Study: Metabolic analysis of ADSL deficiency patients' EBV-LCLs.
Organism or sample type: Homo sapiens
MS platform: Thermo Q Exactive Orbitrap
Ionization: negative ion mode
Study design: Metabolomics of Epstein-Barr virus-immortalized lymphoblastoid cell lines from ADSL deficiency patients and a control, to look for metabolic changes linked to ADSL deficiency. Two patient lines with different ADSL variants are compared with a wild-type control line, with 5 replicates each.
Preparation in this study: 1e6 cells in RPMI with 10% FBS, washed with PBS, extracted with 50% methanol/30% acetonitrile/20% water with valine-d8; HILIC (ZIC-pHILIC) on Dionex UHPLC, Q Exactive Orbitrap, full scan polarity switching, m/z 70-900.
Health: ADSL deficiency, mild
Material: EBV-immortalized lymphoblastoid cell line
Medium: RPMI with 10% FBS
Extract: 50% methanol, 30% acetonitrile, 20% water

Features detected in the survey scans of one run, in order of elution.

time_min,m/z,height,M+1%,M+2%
18.59,114.938,6.1e4,-,-
18.61,122.968,6.0e5,-,-
18.61,100.982,6.6e4,-,-
18.61,472.809,5.6e4,-,-
18.61,93.009,5.4e4,-,-
18.63,350.870,2.0e5,-,-
18.63,125.900,1.2e5,-,-
18.63,538.781,6.2e4,-,-
18.63,344.853,6.1e4,-,-
18.63,516.799,4.8e4,-,-
18.63,644.746,4.8e4,-,-
18.70,73.030,3.5e5,-,-
18.70,410.825,6.9e4,-,-
18.70,117.929,6.5e4,-,-
18.70,372.861,5.8e4,-,-
18.70,352.865,5.7e4,-,-
18.72,416.843,2.4e5,-,-
18.72,219.186,9.2e4,-,-
18.72,101.981,8.2e4,-,-
18.72,522.807,7.4e4,-,-
18.72,456.835,7.3e4,-,-
18.72,100.989,6.7e4,-,-
18.72,408.855,5.6e4,-,-
18.72,355.873,5.5e4,-,-
18.72,628.771,5.0e4,-,-
18.74,140.978,4.2e5,-,-
18.74,192.911,1.4e5,-,-
18.74,123.946,1.3e5,-,-
18.74,272.884,1.2e5,-,-
18.74,114.934,1.1e5,-,-
18.74,99.009,5.3e4,-,-
18.74,115.004,4.9e4,-,-
18.76,126.905,1.2e5,-,-
18.78,76.970,1.7e5,-,-
18.78,78.919,1.7e5,-,-
18.78,440.861,1.2e5,-,-
18.78,405.847,5.1e4,-,-
18.80,506.832,9.9e4,-,-
18.80,272.922,9.3e4,-,-
18.80,417.856,5.9e4,-,-
18.83,347.886,1.0e5,-,-
18.83,364.874,8.7e4,-,-
18.85,80.917,2.5e5,-,-
18.85,268.925,1.5e5,-,-
18.85,125.900,1.2e5,-,-
18.85,367.882,7.7e4,-,-
18.87,334.897,3.6e5,-,-
18.87,400.868,3.3e5,-,-
18.87,612.797,5.6e4,-,-
18.87,200.933,5.1e4,-,-
18.89,73.030,3.8e5,-,-
18.89,116.935,5.4e4,-,-
18.91,130.964,5.3e4,-,-
18.93,434.844,9.1e4,-,-
18.95,311.892,9.4e4,-,-
18.97,122.968,3.9e5,-,-
19.02,344.877,1.2e5,-,-
19.02,158.944,9.5e4,-,-
19.02,397.860,6.9e4,-,-
19.04,114.938,6.5e4,-,-
19.06,99.009,5.2e4,-,-
19.08,105.936,4.4e5,-,-
19.08,101.024,3.3e5,-,-
19.12,264.908,6.5e4,-,-
19.12,123.946,6.0e4,-,-
19.12,174.947,5.0e4,-,-
19.14,500.815,6.6e4,-,-
19.19,80.965,2.0e5,-,-
19.19,370.873,6.5e4,-,-
19.21,146.966,3.2e5,-,-
19.23,156.943,6.2e5,-,-
19.23,78.919,2.2e5,-,-
19.25,80.917,2.3e5,-,-
19.27,361.865,5.2e4,-,-
19.29,125.900,1.3e5,-,-
19.31,73.030,3.8e5,-,-
19.40,200.957,7.8e4,-,-
19.44,117.929,6.4e5,7,-
19.44,114.934,3.2e5,-,-
19.44,98.025,3.2e5,-,-
19.44,192.911,2.5e5,-,-
19.44,272.883,2.1e5,-,-
19.44,196.904,2.0e5,-,-
19.44,118.927,1.5e5,-,-
19.44,114.938,8.1e4,-,-
19.44,219.167,5.6e4,-,-
19.46,80.917,2.4e5,-,-
19.46,219.164,8.0e4,-,-
19.46,115.004,5.9e4,-,-
19.48,222.915,2.9e5,-,-
19.48,262.908,2.1e5,-,-
19.50,105.936,3.8e5,-,-
19.50,330.881,5.0e4,-,-
19.55,156.943,6.3e5,-,-
19.65,117.929,3.3e5,-,-
19.65,98.025,3.1e5,-,-
19.65,123.946,2.1e5,-,-
19.65,115.004,5.5e4,-,-
19.67,84.009,6.5e5,-,-
19.67,99.009,5.1e4,-,-
